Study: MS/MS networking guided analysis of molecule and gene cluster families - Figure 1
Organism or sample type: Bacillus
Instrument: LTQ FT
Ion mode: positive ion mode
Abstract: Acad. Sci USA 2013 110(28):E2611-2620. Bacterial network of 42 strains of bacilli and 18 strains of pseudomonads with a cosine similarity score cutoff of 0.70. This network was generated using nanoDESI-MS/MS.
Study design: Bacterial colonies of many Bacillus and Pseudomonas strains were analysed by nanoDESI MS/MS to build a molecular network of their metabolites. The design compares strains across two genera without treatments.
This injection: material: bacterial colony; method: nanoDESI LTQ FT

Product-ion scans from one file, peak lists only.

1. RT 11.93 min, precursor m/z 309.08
#mz	rel. int.
140.0781	53
147.1746	44
188.1279	47
225.2582	216
255.2162	41
264.3211	999
265.1612	188
272.3286	94
273.1925	320
291.1760	936

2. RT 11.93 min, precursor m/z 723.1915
#mz	rel. int.
220.1967	456
381.9611	222
413.2184	239
496.2604	243
503.0216	220
512.2352	185
527.2461	183
538.1963	252
562.1398	300
583.4175	210
595.4888	215
609.4144	299
611.2564	289
612.3347	223
630.0261	201
635.7073	205
663.0562	179
664.2463	547
665.3683	224
671.0649	190
680.2596	521
681.2648	238
682.3327	382
694.2619	189
706.3947	864
707.2910	566
708.3788	999
709.4353	180

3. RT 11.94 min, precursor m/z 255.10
#mz	rel. int.
123.0394	999
194.1634	570
195.1193	977
196.2442	108
220.1868	43
236.1609	65
237.2590	456
238.1578	46

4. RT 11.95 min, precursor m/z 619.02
#mz	rel. int.
432.1369	120
434.2786	119
438.1996	134
455.3533	220
456.1836	161
470.3480	103
477.4452	127
485.2999	155
501.2334	117
503.4393	164
505.2472	188
526.2589	111
535.1083	120
536.8921	104
556.4642	181
557.9494	99
559.3285	148
560.4434	143
574.2659	361
576.3336	111
582.2233	176
588.2404	134
590.3240	128
600.2848	999
601.2639	717
602.2842	182
608.7820	146
609.6501	151

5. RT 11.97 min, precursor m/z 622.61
#mz	rel. int.
299.1905	126
305.1550	136
396.3418	168
398.2458	364
440.3069	199
458.3622	107
459.2794	151
490.1515	165
492.3526	151
493.2880	132
502.3036	113
504.3702	112
506.3812	162
507.3243	126
508.3682	144
509.2465	147
529.4240	129
559.3534	97
562.1923	154
577.3635	196
578.2682	129
585.3503	128
586.4015	122
587.2367	114
603.3383	999
604.2789	725
605.2721	532
612.5147	176

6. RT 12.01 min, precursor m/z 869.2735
#mz	rel. int.
510.3144	199
525.1653	133
543.1955	131
623.4126	132
642.4062	118
643.5730	181
684.2766	142
687.2128	356
688.2992	121
705.2141	758
706.3188	289
719.3223	105
738.4022	148
750.4712	101
773.4164	109
774.5084	118
806.6268	153
807.2806	999
808.3414	484
821.6063	97
822.4286	136
823.3872	133
831.2815	114
837.3190	100
847.4725	394
848.4159	559
849.3451	864
850.3412	256

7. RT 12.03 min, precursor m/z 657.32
#mz	rel. int.
315.2540	307
412.2228	70
430.1344	70
493.6604	144
494.3373	89
495.3209	122
509.2657	73
525.3021	83
526.2403	79
527.3317	86
528.4221	280
529.3638	149
536.4077	121
537.3467	66
538.5599	78
541.3445	133
542.3439	133
543.3688	144
559.3691	75
560.4562	80
596.4721	91
611.6495	76
612.4484	224
613.3064	140
621.2944	133
638.2988	999
639.3272	705
640.4541	312

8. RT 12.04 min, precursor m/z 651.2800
#mz	rel. int.
308.2910	103
423.1991	110
424.1656	101
489.3103	122
490.3732	102
510.3105	193
515.7700	99
518.2478	143
519.2590	147
520.3049	109
521.3097	218
522.4060	196
530.4379	183
535.2665	310
536.5402	176
537.3623	134
538.3388	107
552.3900	116
592.3975	309
605.5344	102
606.3491	263
607.5450	188
615.2466	148
623.3948	123
632.2895	999
633.3716	746
634.3258	238
641.0785	122

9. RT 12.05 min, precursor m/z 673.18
#mz	rel. int.
330.9160	428
347.2028	113
406.2661	82
428.2566	101
509.2429	158
510.2079	348
511.1629	184
524.1974	93
525.3098	147
526.4263	110
528.3353	78
543.2510	103
544.3669	121
552.2954	197
553.4082	83
557.2863	134
558.4214	133
559.3394	88
610.6608	100
612.3148	110
626.1461	91
628.3982	201
629.3647	116
654.3015	999
655.3286	647
656.4373	240
663.2545	156
664.2545	105

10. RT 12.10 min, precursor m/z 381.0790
#mz	rel. int.
210.0342	76
220.1243	65
250.2147	208
251.2959	125
266.2435	88
267.2057	74
268.2152	171
284.2555	102
292.1761	111
293.2667	135
294.0770	126
295.2065	136
297.1906	81
301.9499	110
320.3317	245
321.3645	78
322.2429	116
334.9944	105
336.2658	78
337.9609	227
346.2246	223
347.3655	108
361.9142	80
364.2168	999
365.3077	916
366.3379	543
372.9536	208
374.1654	290

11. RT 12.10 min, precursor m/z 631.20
#mz	rel. int.
468.2681	179
469.2285	81
484.2642	103
494.3259	166
497.3489	107
500.4808	116
501.4106	112
502.2245	185
510.3576	160
514.3162	92
515.2744	225
516.5048	136
517.4268	167
559.3715	85
568.3596	94
570.1521	144
571.0875	123
584.3273	103
586.3479	224
587.3688	123
588.3032	82
594.2511	123
595.4121	160
600.4796	105
612.3286	999
613.3228	453
614.2466	349
621.3799	290

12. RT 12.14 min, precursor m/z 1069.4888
#mz	rel. int.
747.5727	42
897.5219	67
940.6326	41
941.5352	131
942.6320	45
998.6086	56
1009.5291	42
1025.7916	182
1026.5574	531
1027.5604	167
1040.4579	136
1041.6798	100
1042.5409	999
1043.4935	305
1044.5002	43
1052.5907	459
1053.5386	345
1054.5388	101

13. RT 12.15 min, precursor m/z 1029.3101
#mz	rel. int.
525.0499	46
687.3111	100
705.3195	126
815.6434	43
849.1039	281
850.3214	87
867.2413	628
868.4210	188
882.9210	64
899.6367	83
908.7524	46
954.5066	70
966.9359	61
967.8214	48
969.2985	999
970.4198	436
983.4482	77
984.5212	233
985.3733	137
993.4457	81
998.6567	66
999.8138	74
1000.6217	280
1001.4664	118
1002.4618	50
1010.5215	316
1011.4689	535
1012.5500	310

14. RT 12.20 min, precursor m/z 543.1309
#mz	rel. int.
203.0993	80
245.2857	86
284.3333	161
343.2782	67
355.3272	168
365.2817	999
366.1895	93
413.0410	96
425.2592	84
426.3508	81
429.4518	105
430.4363	92
447.2949	108
455.1702	76
456.2322	96
461.1912	66
482.4409	71
485.4308	79
498.9840	125
500.4799	84
501.3276	81
508.2822	101
523.8943	95
526.3110	458
527.2920	421
528.2394	319
535.1540	167
536.0978	160

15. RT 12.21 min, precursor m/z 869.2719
#mz	rel. int.
366.1084	51
527.2291	712
528.2567	999
529.3151	162
643.5287	56
741.4413	60
755.3728	48
756.3984	49
810.3903	82
827.4661	65
828.3979	53
836.2557	49
851.8895	85
852.5927	258
853.4374	249
854.3383	113

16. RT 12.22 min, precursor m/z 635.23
#mz	rel. int.
365.2084	191
367.0954	206
390.0182	159
454.1494	119
471.3459	135
472.3520	239
473.2829	188
487.6671	141
489.3666	120
514.2663	286
515.1206	370
519.3052	157
520.3578	123
522.3507	140
536.3918	130
545.4821	154
575.6373	153
576.4313	361
580.2849	132
590.2235	212
591.2456	231
592.3162	128
598.3512	287
599.1657	170
616.2931	999
617.3066	784
618.2731	357
625.1749	220

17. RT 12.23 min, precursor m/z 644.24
#mz	rel. int.
327.1359	81
385.2976	81
416.2367	80
419.2107	79
481.4036	183
496.2501	99
510.7146	81
513.0300	127
514.2640	158
515.3452	82
528.3949	263
529.3611	109
530.2091	235
544.3660	82
583.4786	159
584.2439	79
585.2366	102
597.4578	88
598.5122	115
599.4556	202
600.1963	86
607.3118	145
608.3252	112
613.0273	141
625.2623	999
626.2316	598
627.3120	134
634.9899	198

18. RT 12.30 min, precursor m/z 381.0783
#mz	rel. int.
156.1110	54
210.2405	68
219.2523	172
228.1457	54
234.2036	70
250.1368	86
277.3092	54
290.2956	66
293.2244	145
296.1573	117
297.2864	64
306.3326	54
307.1011	87
310.3015	56
311.0472	78
321.2472	78
322.1775	93
323.2190	87
336.2681	97
337.0905	65
344.1749	69
345.1655	85
357.7732	68
362.2280	554
363.1941	999
364.2067	136
370.9656	203
372.0819	135

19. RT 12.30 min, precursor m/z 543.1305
#mz	rel. int.
200.1218	266
211.1673	117
339.1506	115
355.3355	360
363.2642	117
381.3975	174
396.2384	132
397.1971	113
412.2189	114
414.1819	105
422.2445	158
423.1812	157
424.3031	383
425.3381	111
429.2180	154
481.4438	120
483.2471	104
496.1754	113
497.4081	159
498.3948	153
520.0813	216
520.9551	208
524.1611	452
525.1879	999
526.2126	380
532.5747	246
533.5943	603
534.8803	180

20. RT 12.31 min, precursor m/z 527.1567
#mz	rel. int.
185.2095	40
305.2703	49
347.1940	909
348.2684	101
365.1570	999
366.1864	131
407.1615	43
467.2084	537
468.2155	95
509.1757	261
510.1878	59
518.5217	120

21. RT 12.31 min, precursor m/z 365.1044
#mz	rel. int.
185.1757	85
203.1559	999
204.1444	49
276.3315	55
305.1599	844
306.2172	94
346.2539	43
347.2803	603
348.2186	124

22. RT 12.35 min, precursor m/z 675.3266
#mz	rel. int.
331.1291	99
332.2853	152
452.3976	136
466.9725	156
468.0707	87
511.2330	89
513.3905	127
526.3301	93
527.3267	139
544.4480	82
546.2744	103
554.3752	87
555.3687	97
559.3135	162
560.2092	117
561.3591	144
562.3439	89
612.3562	96
613.1342	116
614.1445	100
615.1860	114
630.4819	117
631.3409	91
638.1870	102
656.3037	999
657.2954	465
658.2446	224
665.2825	84

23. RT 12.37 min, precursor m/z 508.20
#mz	rel. int.
165.0102	75
303.1645	70
309.2422	68
310.2355	117
311.2910	213
336.3617	166
345.2102	141
345.8592	67
347.1659	999
387.2831	103
394.2497	68
407.2126	150
408.2813	70
417.3467	219
418.2961	75
422.6795	79
426.3359	388
441.2787	61
448.2214	66
463.2953	97
464.3760	83
471.2867	104
477.2567	68
489.3151	571
490.2865	330
491.2477	97
498.0957	254
498.9430	200

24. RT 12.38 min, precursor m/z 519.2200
#mz	rel. int.
177.2001	119
315.3058	77
316.2865	121
331.1598	140
347.1274	87
356.3600	93
357.2854	113
358.2579	74
371.2452	154
372.3188	85
387.4165	100
388.2669	103
399.2535	81
401.3371	168
403.3390	120
404.4655	80
412.4832	80
428.2865	75
459.3097	115
474.3695	125
475.3682	100
483.3618	147
489.1868	97
500.2516	999
501.2334	814
502.2816	187
509.5546	203
510.5571	167

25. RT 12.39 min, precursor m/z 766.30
#mz	rel. int.
262.1548	69
423.1760	48
448.2596	51
450.3363	91
492.3170	103
527.2760	64
540.4225	204
542.2582	999
543.3453	292
556.3792	56
584.3717	497
585.3416	155
601.4077	53
602.3241	47
603.3347	89
650.4744	80
651.4005	60
673.3601	699
674.3915	240
689.3243	54
691.2919	44
703.4988	40
721.3861	83
722.4360	55
747.3761	449
748.3535	326
749.3132	84

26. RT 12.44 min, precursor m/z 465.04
#mz	rel. int.
242.2345	167
302.1099	158
303.1040	185
305.2271	499
310.3443	182
324.3712	179
334.2114	150
336.1811	186
349.3003	158
366.2627	191
392.3976	149
402.3328	265
404.4165	213
405.1557	315
406.1829	214
418.8997	298
420.2936	912
421.3780	186
422.2237	271
429.4854	181
434.2204	650
435.2665	150
436.3044	383
446.1963	999
447.1426	655
448.2251	606
449.1868	176
454.9833	435

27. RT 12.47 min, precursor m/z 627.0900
#mz	rel. int.
284.2637	99
381.9932	104
383.0222	281
398.3630	99
464.1512	120
467.3309	175
480.2951	172
495.3044	100
496.1778	104
497.2160	175
498.2905	135
507.0810	100
508.0283	95
511.5312	286
512.5153	177
513.3896	336
514.4282	98
546.2928	131
566.0673	113
568.4308	108
582.3645	491
590.1885	121
591.2959	166
597.3474	117
608.2961	999
609.2257	679
610.4226	282
617.2225	209

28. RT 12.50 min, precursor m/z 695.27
#mz	rel. int.
352.0739	272
353.2041	148
365.2562	141
407.1949	140
413.2306	182
429.2773	185
523.3949	173
527.2177	999
528.1002	166
529.2438	239
548.2451	190
549.3570	172
565.3229	262
566.3516	242
579.3229	147
580.3296	151
581.3866	188
582.5344	241
594.4395	150
596.2441	177
633.4524	124
650.3468	256
651.4238	234
659.5809	202
676.3487	776
677.3696	808
678.2873	663
685.6184	166

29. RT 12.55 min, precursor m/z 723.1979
#mz	rel. int.
380.0933	156
381.2082	326
461.2500	144
494.3059	138
495.4151	114
527.2460	279
561.2556	182
576.3074	171
591.2557	122
592.2115	120
593.3227	171
594.2928	164
602.2335	149
603.1658	132
605.4308	130
606.7170	156
607.4922	182
608.4425	130
609.4585	195
610.3414	210
662.3431	152
678.2502	207
679.3028	278
686.2336	157
687.3464	161
704.3546	999
705.3562	937
706.3762	325

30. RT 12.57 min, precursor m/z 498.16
#mz	rel. int.
305.0896	346
317.1578	117
335.0459	264
336.1746	187
337.1072	129
347.0764	107
351.2391	190
366.2418	130
367.1199	136
368.3152	105
369.1737	187
377.3169	142
382.1995	151
383.1575	179
384.2552	212
385.2113	195
439.1457	110
440.3205	128
453.2940	248
454.2461	199
461.3842	120
462.3426	107
466.8421	103
479.2417	999
480.2046	984
481.1881	247
488.2282	322
488.9638	218

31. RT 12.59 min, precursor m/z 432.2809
#mz	rel. int.
140.0929	92
212.1899	193
242.1230	94
271.3348	87
300.2540	114
312.2964	89
314.3095	102
318.2017	135
343.0995	87
344.2210	113
347.3029	117
363.2736	99
365.1837	117
371.2827	97
372.2572	95
385.1423	96
386.2356	82
387.2043	215
388.2249	233
395.2379	245
396.3255	122
402.3382	188
403.3632	93
413.2148	741
414.1770	999
415.3030	350
422.4906	190
423.3844	161

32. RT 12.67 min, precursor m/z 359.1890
#mz	rel. int.
156.1161	66
187.8254	67
193.2428	77
212.2478	78
228.1328	92
239.1748	79
240.1747	60
245.1703	266
246.1204	59
268.1064	156
269.1425	68
270.2496	90
271.2340	73
287.3323	83
298.3202	58
299.2679	205
300.1143	143
312.1744	169
313.3194	150
314.2977	94
315.2217	174
329.2043	90
330.2020	64
337.2412	61
340.1205	576
341.1701	999
342.2472	376
350.2908	117

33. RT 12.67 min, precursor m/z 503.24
#mz	rel. int.
300.2322	77
315.3336	87
340.0606	117
341.1973	93
342.2054	125
366.2412	74
371.2175	115
372.2339	74
374.2283	81
382.1630	87
383.2638	77
385.3935	122
387.2539	89
388.3391	70
389.2993	111
416.2819	70
429.1694	80
434.2123	68
445.1410	112
458.3915	135
466.2241	187
467.2242	110
472.1562	74
484.2274	999
485.2422	420
486.2363	166
493.1270	155
493.8535	150

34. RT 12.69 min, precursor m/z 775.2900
#mz	rel. int.
271.2236	413
431.7015	129
432.3242	175
433.1544	183
512.1609	109
527.1951	262
543.2538	110
610.2512	104
612.3474	183
613.2805	167
627.3064	109
629.3662	105
645.3120	188
655.4268	155
657.3638	111
659.3793	145
660.5222	137
661.4675	145
714.3829	196
728.1780	113
730.2815	284
731.3688	256
738.2555	125
739.3074	157
756.3641	999
757.4030	910
758.2970	401
759.2706	114

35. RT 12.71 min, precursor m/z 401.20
#mz	rel. int.
140.1760	659
241.1669	51
250.1218	228
251.0750	266
286.1905	51
299.1611	105
300.1432	58
312.2382	44
357.2174	54
382.2267	158
383.2214	999
384.2466	78

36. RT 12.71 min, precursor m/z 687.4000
#mz	rel. int.
303.2472	105
407.3782	191
442.8318	191
458.4773	75
464.0253	69
509.2807	89
516.2562	159
524.2202	70
525.3061	86
527.2819	107
528.3002	89
539.1993	93
556.3291	72
558.3107	106
566.3433	99
569.3837	94
571.3557	71
572.2599	107
626.6285	67
628.4836	83
641.5022	77
642.5080	115
650.3342	71
651.2128	118
668.3173	480
669.3777	999
670.2551	289
671.2539	67

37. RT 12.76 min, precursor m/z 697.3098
#mz	rel. int.
355.0375	173
413.3705	119
429.1022	292
470.4937	90
526.4465	142
527.2148	999
528.2584	151
529.1378	105
535.4661	110
547.5722	105
549.2765	94
566.2891	91
567.2409	180
568.3129	153
576.2072	97
577.1611	107
581.3605	382
582.2175	113
596.3661	230
635.9392	146
652.3457	206
653.2837	190
666.0728	102
678.2789	817
679.2784	573
680.3641	320
681.3820	134
687.5627	111

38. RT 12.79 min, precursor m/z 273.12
#mz	rel. int.
156.0986	999
166.1355	92
182.1434	140
183.1458	310
184.0993	54
200.0597	78
201.1146	253
202.1056	43
213.1476	46
228.1689	77
237.1700	69
254.1287	42
255.1314	76

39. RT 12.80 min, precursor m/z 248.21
#mz	rel. int.
118.0849	999
129.0925	41
159.1642	43
201.0878	185
204.0756	59
229.1653	96
230.1859	277
231.1152	57

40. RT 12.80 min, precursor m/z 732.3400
#mz	rel. int.
227.0959	278
228.0707	325
389.2275	258
390.2932	364
489.2542	150
503.3604	149
509.0539	158
527.2153	167
567.1293	154
569.1758	326
584.2062	191
585.2366	160
586.1544	171
601.2583	177
602.3473	205
611.1710	199
613.1874	205
616.3249	203
670.6566	178
671.4137	276
672.1723	149
686.2200	145
687.4091	189
688.4301	254
689.2664	350
713.3400	552
714.2238	999
715.3248	941

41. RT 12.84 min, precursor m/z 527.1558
#mz	rel. int.
185.1295	49
305.2358	45
306.1788	42
347.1611	513
348.1599	898
349.1131	213
365.2102	606
366.2108	999
367.2071	234
408.2331	55
467.5038	165
468.2385	743
469.2300	202
497.1629	50
506.1357	51
510.2033	545
511.2283	208
512.1942	47
519.0381	518
520.0698	118

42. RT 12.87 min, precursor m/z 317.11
#mz	rel. int.
197.2286	57
203.2412	45
208.2264	79
217.1713	59
228.1493	85
229.1423	53
245.1368	54
268.0936	93
272.0911	133
280.1980	72
298.2140	999
299.1898	190
300.1531	44
307.1758	45

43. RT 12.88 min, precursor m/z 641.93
#mz	rel. int.
454.0483	102
467.1970	82
494.7687	90
509.3906	84
511.4467	143
512.4185	168
525.2817	156
526.6136	180
527.3170	346
528.2128	237
541.0627	85
542.2599	91
551.6946	88
566.2410	86
579.3923	83
581.2034	101
582.3342	116
584.2400	89
596.2398	153
597.2501	195
598.2168	143
599.0432	83
613.2725	87
622.5191	556
623.3839	999
624.3002	373
625.2288	94
631.6041	115

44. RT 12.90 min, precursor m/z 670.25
#mz	rel. int.
327.1353	159
347.2702	217
355.2641	542
427.0831	518
498.2430	245
509.1670	945
523.1648	157
524.1877	153
527.2014	678
528.1644	154
543.3298	208
549.1811	172
552.3556	151
554.6132	147
572.6988	278
573.4867	583
579.4541	203
586.1843	203
588.1918	159
595.4521	547
623.0313	453
625.2086	158
630.3419	344
646.1475	678
651.3047	533
652.3026	999
653.2617	545
660.4453	304

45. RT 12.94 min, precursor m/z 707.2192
#mz	rel. int.
362.2687	137
363.1169	109
490.3729	154
501.9687	131
525.2561	194
534.1980	137
543.1704	404
557.3517	195
558.2557	178
575.2519	115
576.3618	122
584.5101	130
586.2928	190
589.3677	123
590.4278	187
631.2354	112
642.4733	115
645.1494	513
658.1216	134
660.2737	167
661.3209	127
668.2087	107
669.3843	141
670.3176	141
685.5102	373
686.3974	999
687.3162	816
688.4149	267

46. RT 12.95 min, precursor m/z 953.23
#mz	rel. int.
449.1133	175
609.7892	292
611.0933	296
668.3737	180
671.4142	198
712.2319	186
726.2467	211
729.3502	170
749.0243	224
767.1553	238
790.7450	532
802.8077	199
833.2354	175
834.5565	313
839.6433	281
848.4390	240
862.1387	274
881.4250	184
887.7504	214
907.2379	380
908.4250	245
909.3861	288
910.4906	336
916.6060	290
933.3550	332
934.3634	519
935.3357	999
936.5248	680

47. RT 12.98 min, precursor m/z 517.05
#mz	rel. int.
245.9842	241
264.1927	249
325.1565	215
336.3152	141
345.2300	679
354.2082	481
355.1600	119
388.3163	117
396.0375	150
397.1528	124
399.3810	114
401.2526	124
402.3729	114
426.1275	544
426.9643	277
435.1701	372
435.8719	200
455.3857	166
459.0116	111
472.1728	201
473.3770	127
480.5131	112
486.2958	275
498.2388	999
499.2120	497
500.2839	163
507.1129	644
507.9699	119

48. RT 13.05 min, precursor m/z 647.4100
#mz	rel. int.
303.3454	124
304.1525	149
315.1124	189
319.3593	117
482.3712	141
484.1078	114
485.1302	108
486.1136	106
499.3241	252
500.2758	170
501.0941	115
502.0761	121
510.6061	113
517.3784	248
519.1010	116
527.1990	339
528.1929	164
531.3303	218
536.2803	135
585.3696	113
586.9820	167
599.6581	111
601.8517	189
602.7002	144
603.3944	163
628.2843	999
629.2858	981
630.2361	266

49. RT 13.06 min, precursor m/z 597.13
#mz	rel. int.
417.1376	100
434.3795	178
450.3770	106
467.2414	145
468.3370	140
476.2116	162
479.3911	109
481.2544	129
483.2282	172
496.4712	109
506.2184	120
511.8380	111
516.0585	131
522.0707	239
525.3876	108
528.0741	163
536.3498	156
538.4321	124
551.0496	135
552.1788	263
553.3301	184
554.3728	107
560.2410	106
566.2754	220
578.3085	999
579.2638	532
580.1227	168
587.1241	101

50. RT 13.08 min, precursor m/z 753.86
#mz	rel. int.
249.0552	283
250.0714	203
411.0957	210
429.1212	519
527.2761	140
566.2437	165
568.2275	136
592.2260	130
606.2372	118
607.2661	162
625.4152	122
633.3284	161
634.4235	143
637.4203	121
638.2870	135
639.3671	225
664.0782	134
669.9850	129
679.1793	162
691.4384	160
706.8804	228
708.2782	146
709.3969	163
710.3958	196
734.3319	300
735.3087	999
736.2786	717
737.2856	124

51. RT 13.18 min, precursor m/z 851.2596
#mz	rel. int.
347.2094	146
365.2890	48
509.2143	664
510.2932	117
527.2258	319
528.2974	64
629.1882	83
671.2912	920
672.2628	244
689.2487	999
690.2820	259
731.2341	113
790.6117	47
791.2899	837
792.3684	243
832.4573	57
833.3082	146
834.2833	62
